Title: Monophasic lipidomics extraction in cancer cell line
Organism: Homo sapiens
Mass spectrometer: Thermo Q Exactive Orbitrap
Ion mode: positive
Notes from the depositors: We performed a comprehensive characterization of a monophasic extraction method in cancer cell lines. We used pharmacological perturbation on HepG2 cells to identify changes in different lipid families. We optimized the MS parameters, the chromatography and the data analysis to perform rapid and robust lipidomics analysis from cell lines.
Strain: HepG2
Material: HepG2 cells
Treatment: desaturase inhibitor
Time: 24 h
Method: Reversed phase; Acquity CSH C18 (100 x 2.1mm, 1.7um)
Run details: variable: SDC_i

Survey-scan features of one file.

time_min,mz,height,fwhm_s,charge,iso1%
10.15,803.666,5.6e5,5,1,51
10.15,736.767,4.5e5,7,1,55
10.15,649.662,3.7e5,7,1,38
10.15,750.783,2.4e5,6,1,57
10.17,816.648,1.6e6,8,1,50
10.17,1130.672,1.6e6,5,1,62
10.17,970.720,1.3e6,5,1,59
10.17,646.615,1.0e6,5,1,44
10.17,854.665,4.4e5,9,1,53
10.17,1026.687,3.9e5,5,1,69
10.17,776.674,3.9e5,5,1,29
10.17,664.625,3.5e5,5,1,46
10.17,770.651,3.1e5,5,1,51
10.17,303.226,2.8e5,25,-,-
10.18,774.639,2.0e6,6,1,44
10.18,784.667,7.1e5,5,1,46
10.18,424.364,3.1e5,247,-,-
10.18,329.005,2.1e5,43,-,-
10.19,620.599,1.5e6,5,1,44
10.19,794.567,1.4e6,6,1,49
10.19,638.610,5.7e5,5,1,46
10.19,596.599,5.4e5,7,1,45
10.19,914.527,5.0e5,6,1,48
10.19,1108.774,4.1e5,4,1,73
10.19,1130.755,3.4e5,4,1,63
10.19,355.289,2.0e5,70,-,-
10.20,758.652,5.2e6,4,1,47
10.20,984.698,4.2e6,5,1,62
10.20,850.670,1.4e6,5,1,49
10.20,780.633,1.4e6,4,1,52
10.20,824.654,1.2e6,5,1,49
10.20,1054.709,8.8e5,5,1,70
10.20,612.594,8.5e5,6,1,46
10.20,1104.657,7.4e5,5,1,60
10.20,944.704,6.5e5,4,1,58
10.20,974.752,6.4e5,4,1,57
10.20,996.734,3.8e5,4,1,63
10.20,822.602,2.6e5,6,1,49
10.20,669.547,2.2e5,6,-,-
10.20,1000.671,2.1e5,4,1,49
10.20,1076.691,2.0e5,4,1,71
10.22,686.573,4.9e6,6,1,49
10.22,691.528,2.1e6,6,1,52
10.22,707.502,4.5e5,6,1,53
10.22,1098.676,4.1e5,4,1,64
10.23,916.678,2.5e5,5,1,67
10.24,606.583,5.8e5,5,1,42
10.24,794.644,3.8e5,14,1,52
10.24,756.653,2.9e5,5,1,54
10.24,580.568,5.4e6,5,1,42
10.24,667.672,1.2e6,5,1,48
10.24,681.688,5.8e5,5,1,47
10.24,572.804,4.2e5,21,-,-
10.24,392.943,3.7e5,27,-,-
10.24,602.550,3.3e5,5,1,42
10.25,562.557,2.3e6,5,1,41
10.25,354.867,3.1e5,25,-,-
10.26,382.866,1.5e6,19,-,-
10.26,262.907,1.2e6,20,-,-
10.26,474.827,7.1e5,22,-,-
10.26,600.803,5.8e5,18,-,-
10.26,502.826,4.9e5,19,-,-
10.26,776.625,4.6e5,5,1,49
10.26,594.786,3.9e5,18,-,-
10.26,496.807,3.7e5,18,-,-
10.26,373.912,3.7e5,25,-,-
10.26,480.844,3.7e5,19,-,-
10.26,616.769,2.8e5,19,-,-
10.26,601.520,2.8e5,6,1,37
10.26,398.841,2.7e5,19,-,-
10.26,619.531,2.5e5,7,1,39
10.26,302.145,2.5e5,28,-,-
10.26,414.925,2.4e5,25,-,-
10.26,395.894,2.3e5,25,-,-
10.26,714.745,2.1e5,18,-,-
10.26,812.723,2.0e5,9,-,-
10.26,376.849,1.9e5,23,-,-
10.27,781.581,4.2e5,3,-,-
10.27,670.781,3.0e5,23,-,-
10.27,890.664,2.9e5,5,1,62
10.28,636.558,4.1e6,6,1,44
10.28,641.513,2.2e6,6,1,46
10.28,548.505,1.6e6,5,1,40
10.28,866.665,1.2e6,6,1,58
10.28,452.845,6.7e5,25,-,-
10.28,657.487,4.4e5,5,1,40
10.28,706.636,3.1e5,6,1,50
10.28,360.884,3.0e5,21,-,-
10.28,692.763,2.9e5,18,-,-
10.28,493.409,2.3e5,40,-,-
10.28,823.667,2.3e5,5,-,-
10.28,934.721,2.2e5,4,1,60
10.28,618.583,2.1e5,5,1,47
10.28,778.656,2.0e5,4,1,56
10.29,796.668,1.5e6,4,1,56
10.29,610.578,4.2e5,5,1,44
10.29,430.863,3.2e5,24,-,-
10.29,592.568,3.1e5,5,1,38
10.30,840.648,3.6e6,5,1,53
10.30,798.603,2.2e6,5,1,51
10.30,828.693,1.2e6,5,1,47
10.30,820.582,5.2e5,4,1,51
10.30,836.617,5.0e5,4,1,51
10.30,622.785,2.6e5,10,-,-
10.30,335.992,2.4e5,26,-,-
10.31,667.529,1.0e6,5,1,48
10.31,683.502,2.2e5,5,1,47
10.31,752.567,2.1e5,45,-,-
10.32,775.670,4.4e6,6,1,52
10.32,770.652,3.9e6,4,1,50
10.32,824.655,8.7e5,10,1,52
10.32,730.576,5.6e5,5,1,41
10.32,752.641,5.5e5,4,1,50
10.32,802.575,4.7e5,5,1,56
10.32,806.607,3.2e5,6,1,57
10.33,662.573,2.5e6,6,1,50
10.33,780.592,2.2e6,5,1,50
10.33,632.599,8.1e5,5,1,47
10.33,719.704,2.4e5,3,1,56
10.33,732.651,2.4e5,3,1,47
10.33,857.756,2.0e5,3,1,60
10.34,758.223,2.0e6,5,1,63
10.34,688.588,1.4e6,4,1,49
10.34,810.602,6.8e5,5,1,52
10.34,606.583,5.5e5,5,1,42
10.34,1114.676,4.6e5,4,1,52
10.34,693.545,3.6e5,4,-,-
10.34,693.687,2.3e5,3,-,-
10.36,972.735,5.3e6,5,1,59
10.36,994.716,2.3e6,5,1,62
10.36,1053.601,1.2e6,5,1,47
10.36,1173.563,7.1e5,5,1,60
10.36,1167.546,3.3e5,5,1,73
10.36,1075.583,2.8e5,5,1,67
10.37,933.643,5.4e6,6,1,48
10.37,955.623,1.7e6,6,1,44
10.37,1151.578,1.1e6,4,1,48
10.37,1047.586,5.9e5,6,1,46
10.37,1145.560,4.8e5,6,1,65
10.37,748.587,3.8e5,9,1,56
10.37,954.722,3.7e5,4,1,66
10.37,475.308,3.5e5,4,2,40
10.37,871.739,3.1e5,3,-,-
10.37,949.616,2.4e5,4,-,-
10.37,662.607,2.1e5,5,-,-
10.39,851.639,1.1e6,5,1,49
10.39,814.280,5.6e5,6,-,-
10.39,832.657,3.1e5,6,-,-
10.39,918.695,2.3e5,21,-,-
10.39,854.599,2.2e5,6,-,-
10.40,812.614,2.0e6,5,-,-
10.40,838.628,2.0e6,7,1,58
10.40,928.708,1.5e6,5,1,64
10.40,582.582,1.2e6,6,1,46
10.40,1088.662,7.4e5,6,1,66
10.40,630.618,7.2e5,8,1,51
10.40,936.605,7.1e5,10,1,53
10.40,910.592,6.7e5,6,1,48
10.40,622.613,5.0e5,5,1,43
10.40,984.674,3.8e5,4,-,-
10.40,614.484,2.4e5,45,-,-
10.40,831.696,2.2e5,3,-,-
10.40,832.608,2.0e5,13,-,-
10.41,714.605,8.0e5,5,1,60
10.41,604.604,6.7e5,9,1,44
10.41,826.629,5.5e5,4,-,-
10.43,1027.586,7.2e5,6,1,61
10.43,1002.743,5.2e5,5,1,54
10.43,1119.545,4.8e5,6,1,50
10.43,775.605,2.5e5,5,-,-
10.43,1138.782,2.5e5,4,-,-
10.43,1022.574,2.5e5,5,-,-
10.43,769.658,2.0e5,5,-,-
10.43,1040.544,1.9e5,4,-,-
10.44,907.627,4.2e6,5,1,48
10.44,607.470,3.5e6,4,1,44
10.44,569.514,2.8e6,4,1,37
10.44,711.454,1.1e6,6,1,39
10.44,1155.047,1.1e6,4,1,77
10.44,803.415,3.4e5,6,-,-
10.44,732.590,3.1e5,4,-,-
10.44,538.556,3.1e5,5,-,-
10.44,923.370,2.3e5,5,-,-
10.44,728.603,2.1e5,10,-,-
10.45,929.608,1.1e6,6,1,50
10.45,341.305,7.6e5,7,1,23
10.45,1125.562,7.3e5,5,1,44
10.45,1181.064,7.2e5,4,1,90
10.45,285.242,5.6e5,5,-,-
10.45,1147.545,5.1e5,6,1,58
10.45,628.588,4.6e5,5,1,39
10.45,786.639,3.9e5,5,-,-
10.45,682.573,2.8e5,5,-,-
10.45,1049.571,2.3e5,4,-,-
10.45,1141.526,2.2e5,6,-,-
10.45,962.624,2.0e5,8,-,-
10.45,947.771,1.9e5,3,-,-
10.47,391.285,3.4e6,126,1,30
10.47,839.699,1.3e6,7,1,59
10.47,656.618,9.8e5,5,1,59
